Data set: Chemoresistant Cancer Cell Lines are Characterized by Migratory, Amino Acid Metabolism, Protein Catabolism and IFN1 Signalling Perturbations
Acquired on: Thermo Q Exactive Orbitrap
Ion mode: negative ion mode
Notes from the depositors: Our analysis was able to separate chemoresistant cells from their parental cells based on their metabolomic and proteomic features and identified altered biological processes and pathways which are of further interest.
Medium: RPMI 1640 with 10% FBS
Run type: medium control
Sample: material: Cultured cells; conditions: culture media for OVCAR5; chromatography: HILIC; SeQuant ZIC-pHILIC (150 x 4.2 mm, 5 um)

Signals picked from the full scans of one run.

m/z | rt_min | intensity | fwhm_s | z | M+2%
193.0350 | 16.62 | 3.5e5 | 25 | - | -
91.0398 | 16.62 | 2.6e5 | 23 | - | -
116.8940 | 16.63 | 2.0e5 | 15 | - | -
289.1152 | 16.65 | 2.3e5 | 12 | - | -
163.0246 | 16.65 | 2.3e5 | 33 | - | -
310.7511 | 16.65 | 1.9e5 | 6 | - | -
180.8125 | 16.66 | 2.1e6 | 4 | - | -
276.7131 | 16.66 | 2.0e6 | 4 | - | -
280.7087 | 16.66 | 1.1e6 | 5 | - | -
274.7153 | 16.66 | 8.9e5 | 4 | - | -
145.0619 | 16.66 | 4.8e5 | 16 | - | -
212.8446 | 16.68 | 2.2e5 | 5 | - | -
260.0230 | 16.69 | 1.5e6 | 14 | - | -
532.8398 | 16.69 | 6.9e5 | 25 | - | -
232.7875 | 16.69 | 5.9e5 | 145 | - | -
728.7932 | 16.69 | 3.9e5 | 25 | - | -
134.8453 | 16.69 | 3.4e5 | 12 | - | -
357.9995 | 16.71 | 4.4e5 | 14 | - | -
240.7535 | 16.71 | 3.6e5 | 39 | - | -
534.8044 | 16.71 | 3.0e5 | 26 | - | -
179.0558 | 16.71 | 2.7e5 | 12 | - | -
410.6295 | 16.72 | 1.9e5 | 8 | - | -
352.8895 | 16.74 | 4.8e5 | 35 | - | -
134.8507 | 16.74 | 3.5e5 | 14 | - | -
171.0660 | 16.74 | 2.5e5 | 33 | - | -
112.0401 | 16.74 | 2.4e5 | 7 | - | -
652.7994 | 16.74 | 2.4e5 | 21 | - | -
134.8789 | 16.75 | 3.5e5 | 16 | - | -
132.8812 | 16.75 | 2.6e5 | 10 | - | -
145.0386 | 16.75 | 2.5e5 | 17 | - | -
281.2481 | 16.75 | 2.5e5 | 46 | - | -
312.6949 | 16.77 | 2.9e5 | 6 | - | -
228.2046 | 16.77 | 2.7e5 | 16 | - | -
258.8661 | 16.77 | 2.3e5 | 34 | - | -
223.7753 | 16.77 | 2.1e5 | 7 | - | -
129.0191 | 16.77 | 2.0e5 | 58 | - | -
89.0271 | 16.77 | 1.9e5 | 22 | - | -
232.7184 | 16.78 | 2.9e5 | 7 | - | -
132.8481 | 16.78 | 2.9e5 | 10 | - | -
454.8384 | 16.78 | 2.8e5 | 36 | - | -
234.7158 | 16.78 | 2.3e5 | 10 | - | -
232.8019 | 16.80 | 3.1e5 | 12 | - | -
234.7999 | 16.80 | 2.7e5 | 7 | - | -
232.7439 | 16.81 | 4.4e5 | 48 | - | -
434.8634 | 16.83 | 4.9e5 | 51 | - | -
354.8089 | 16.84 | 1.9e5 | 15 | - | -
100.9853 | 16.87 | 1.3e6 | 145 | - | -
132.8576 | 16.87 | 3.6e5 | 37 | - | -
325.6915 | 16.87 | 2.8e5 | 137 | - | -
294.1384 | 16.87 | 2.3e5 | 12 | - | -
294.8419 | 16.91 | 2.8e5 | 32 | - | -
220.8995 | 16.91 | 2.3e5 | 19 | - | -
433.1334 | 16.92 | 5.6e5 | 15 | - | -
307.1506 | 16.92 | 5.1e5 | 16 | - | -
391.1115 | 16.92 | 2.8e5 | 22 | - | -
158.9437 | 16.94 | 3.5e5 | 26 | - | -
215.1146 | 16.94 | 2.3e5 | 13 | - | -
531.1098 | 16.94 | 2.3e5 | 5 | - | -
182.9965 | 16.94 | 2.3e5 | 8 | - | -
269.7455 | 16.94 | 2.2e5 | 22 | - | -
293.1350 | 16.95 | 1.2e6 | 16 | - | -
232.7948 | 16.95 | 3.4e5 | 15 | - | -
389.6909 | 16.95 | 2.5e5 | 7 | - | -
132.8779 | 16.97 | 3.3e5 | 32 | - | -
132.8832 | 16.97 | 2.6e5 | 15 | - | -
234.7295 | 16.97 | 2.6e5 | 15 | - | -
276.7989 | 16.97 | 2.0e5 | 8 | - | -
132.8882 | 16.98 | 2.2e5 | 9 | - | -
259.0221 | 16.98 | 2.0e5 | 7 | - | -
123.8980 | 17.00 | 2.8e5 | 13 | - | -
232.8014 | 17.00 | 2.8e5 | 16 | - | -
134.8803 | 17.00 | 2.7e5 | 10 | - | -
230.7895 | 17.00 | 2.5e5 | 4 | - | -
554.8218 | 17.00 | 2.4e5 | 47 | - | -
275.0881 | 17.00 | 2.4e5 | 11 | - | -
234.7994 | 17.00 | 2.1e5 | 15 | - | -
285.7990 | 17.00 | 2.1e5 | 21 | - | -
189.0037 | 17.03 | 8.8e5 | 12 | - | -
149.0089 | 17.03 | 5.7e5 | 16 | - | -
232.7829 | 17.04 | 4.2e5 | 25 | - | -
534.8040 | 17.04 | 2.3e5 | 14 | - | -
165.0189 | 17.06 | 5.3e5 | 12 | - | -
103.0398 | 17.06 | 2.3e5 | 33 | - | -
238.9100 | 17.07 | 2.5e5 | 25 | - | -
356.8619 | 17.10 | 2.0e5 | 27 | - | -
292.8447 | 17.13 | 3.3e5 | 32 | - | -
123.8973 | 17.13 | 1.9e5 | 7 | - | -
430.9710 | 17.13 | 1.9e5 | 8 | - | -
368.0583 | 17.18 | 8.1e5 | 11 | - | -
232.7828 | 17.18 | 4.1e5 | 29 | - | -
428.9723 | 17.18 | 2.4e5 | 20 | - | -
236.9021 | 17.19 | 6.3e5 | 18 | - | -
272.9235 | 17.19 | 4.8e5 | 16 | - | -
132.0299 | 17.19 | 3.3e5 | 23 | - | -
332.6384 | 17.19 | 1.9e5 | 20 | - | -
219.5621 | 17.21 | 5.5e5 | 16 | - | -
440.1313 | 17.22 | 1.4e6 | 14 | 1 | -
396.9909 | 17.22 | 6.8e5 | 15 | - | -
336.8868 | 17.22 | 5.8e5 | 64 | - | -
418.9729 | 17.22 | 3.6e5 | 16 | - | -
474.6280 | 17.22 | 2.9e5 | 35 | - | -
599.0356 | 17.22 | 2.5e5 | 10 | - | -
550.3068 | 17.22 | 2.1e5 | 12 | - | -
274.8005 | 17.22 | 2.1e5 | 18 | - | -
278.9520 | 17.22 | 2.1e5 | 10 | - | -
245.0272 | 17.22 | 1.9e5 | 9 | - | -
538.1083 | 17.24 | 4.8e5 | 14 | - | -
469.1944 | 17.24 | 4.4e5 | 19 | - | -
234.9130 | 17.24 | 3.1e5 | 16 | - | -
263.0379 | 17.26 | 7.4e5 | 12 | - | -
256.8679 | 17.26 | 6.3e5 | 15 | - | -
285.0183 | 17.26 | 4.3e5 | 8 | - | -
457.0958 | 17.26 | 3.3e5 | 10 | - | -
234.7856 | 17.26 | 3.2e5 | 15 | - | -
235.0131 | 17.26 | 2.7e5 | 11 | - | -
196.9503 | 17.26 | 2.6e5 | 22 | - | -
205.8518 | 17.26 | 1.9e5 | 16 | - | -
174.9466 | 17.27 | 2.4e6 | 16 | - | -
299.0145 | 17.27 | 1.3e6 | 14 | - | -
359.1187 | 17.27 | 8.2e5 | 11 | - | -
201.0377 | 17.27 | 7.6e5 | 12 | - | -
161.0452 | 17.27 | 7.6e5 | 15 | - | -
252.9238 | 17.27 | 6.7e5 | 19 | - | -
549.3035 | 17.27 | 6.4e5 | 15 | - | -
215.0323 | 17.27 | 6.1e5 | 12 | - | -
170.9965 | 17.27 | 2.8e5 | 35 | - | -
217.0292 | 17.27 | 2.1e5 | 13 | - | -
225.0614 | 17.27 | 1.9e5 | 7 | - | -
196.8657 | 17.29 | 2.2e6 | 64 | - | -
355.0095 | 17.29 | 1.0e6 | 13 | - | -
320.9963 | 17.29 | 3.3e5 | 15 | - | -
375.0093 | 17.29 | 2.2e5 | 15 | - | -
318.9880 | 17.29 | 2.0e5 | 5 | - | -
219.0482 | 17.29 | 1.9e5 | 10 | - | -
367.1044 | 17.30 | 5.3e5 | 10 | - | -
145.0554 | 17.30 | 3.4e5 | 10 | - | -
276.9542 | 17.30 | 2.4e5 | 12 | - | -
198.8634 | 17.32 | 4.7e5 | 39 | - | -
176.0196 | 17.32 | 4.0e5 | 10 | - | -
314.8796 | 17.32 | 3.1e5 | 25 | - | -
372.2212 | 17.35 | 2.8e5 | 16 | - | -
123.8979 | 17.35 | 1.9e5 | 10 | - | -
396.0692 | 17.36 | 5.7e5 | 12 | - | -
139.0068 | 17.36 | 2.8e5 | 19 | - | -
230.7895 | 17.36 | 2.7e5 | 77 | - | -
152.9860 | 17.38 | 6.1e5 | 11 | - | -
234.7366 | 17.38 | 2.7e5 | 15 | - | -
775.4724 | 17.38 | 2.3e5 | 14 | - | -
232.8024 | 17.39 | 3.2e5 | 14 | - | -
134.8826 | 17.39 | 3.1e5 | 11 | - | -
132.8846 | 17.39 | 2.5e5 | 12 | - | -
234.8001 | 17.39 | 2.3e5 | 10 | - | -
412.6274 | 17.41 | 1.8e5 | 8 | - | -
178.0506 | 17.42 | 5.7e5 | 15 | - | -
95.9800 | 17.42 | 2.2e5 | 54 | - | -
272.8450 | 17.44 | 3.9e5 | 25 | - | -
298.0929 | 17.44 | 2.8e5 | 15 | - | -
323.6936 | 17.45 | 5.7e5 | 88 | - | -
319.6983 | 17.45 | 3.5e5 | 20 | - | -
456.8450 | 17.45 | 2.9e5 | 44 | - | -
175.0608 | 17.45 | 2.7e5 | 26 | - | -
123.8979 | 17.45 | 2.0e5 | 7 | - | -
336.6544 | 17.47 | 2.1e6 | 189 | - | -
278.7967 | 17.47 | 1.9e5 | 13 | - | -
274.8427 | 17.48 | 3.6e5 | 26 | - | -
379.0491 | 17.48 | 2.1e5 | 11 | - | -
300.7583 | 17.53 | 3.8e5 | 41 | - | -
315.7313 | 17.53 | 2.5e5 | 29 | - | -
198.9174 | 17.53 | 2.0e5 | 23 | - | -
203.8536 | 17.54 | 2.1e5 | 25 | - | -
232.8082 | 17.56 | 3.3e5 | 8 | - | -
234.8058 | 17.56 | 2.4e5 | 11 | - | -
123.8972 | 17.56 | 2.1e5 | 29 | - | -
205.8660 | 17.56 | 2.0e5 | 15 | - | -
220.8997 | 17.57 | 2.8e5 | 47 | - | -
160.8489 | 17.57 | 1.9e5 | 48 | - | -
146.0457 | 17.62 | 5.9e5 | 10 | - | -
200.9861 | 17.62 | 1.9e5 | 13 | - | -
190.0354 | 17.63 | 4.8e5 | 13 | - | -
134.8473 | 17.63 | 2.8e5 | 9 | - | -
132.8572 | 17.63 | 2.4e5 | 10 | - | -
232.7246 | 17.65 | 3.6e5 | 8 | - | -
232.7948 | 17.65 | 3.2e5 | 13 | - | -
134.8792 | 17.65 | 2.6e5 | 13 | - | -
234.7218 | 17.65 | 2.6e5 | 8 | - | -
205.7998 | 17.65 | 2.3e5 | 8 | - | -
234.7927 | 17.65 | 2.3e5 | 11 | - | -
144.9752 | 17.68 | 7.0e5 | 142 | - | -
258.8667 | 17.68 | 1.9e5 | 5 | - | -
302.1466 | 17.71 | 1.4e6 | 12 | 1 | -
209.0301 | 17.71 | 1.9e5 | 14 | - | -
740.4988 | 17.73 | 2.9e5 | 49 | - | -
236.0228 | 17.73 | 2.0e5 | 7 | - | -
274.1404 | 17.73 | 1.9e5 | 12 | - | -
201.0401 | 17.74 | 2.9e5 | 14 | - | -
232.8022 | 17.77 | 3.1e5 | 6 | - | -
234.8003 | 17.77 | 2.2e5 | 6 | - | -
205.8651 | 17.77 | 2.0e5 | 6 | - | -
139.0398 | 17.79 | 4.4e5 | 10 | - | -
387.6930 | 17.80 | 9.5e5 | 149 | - | -
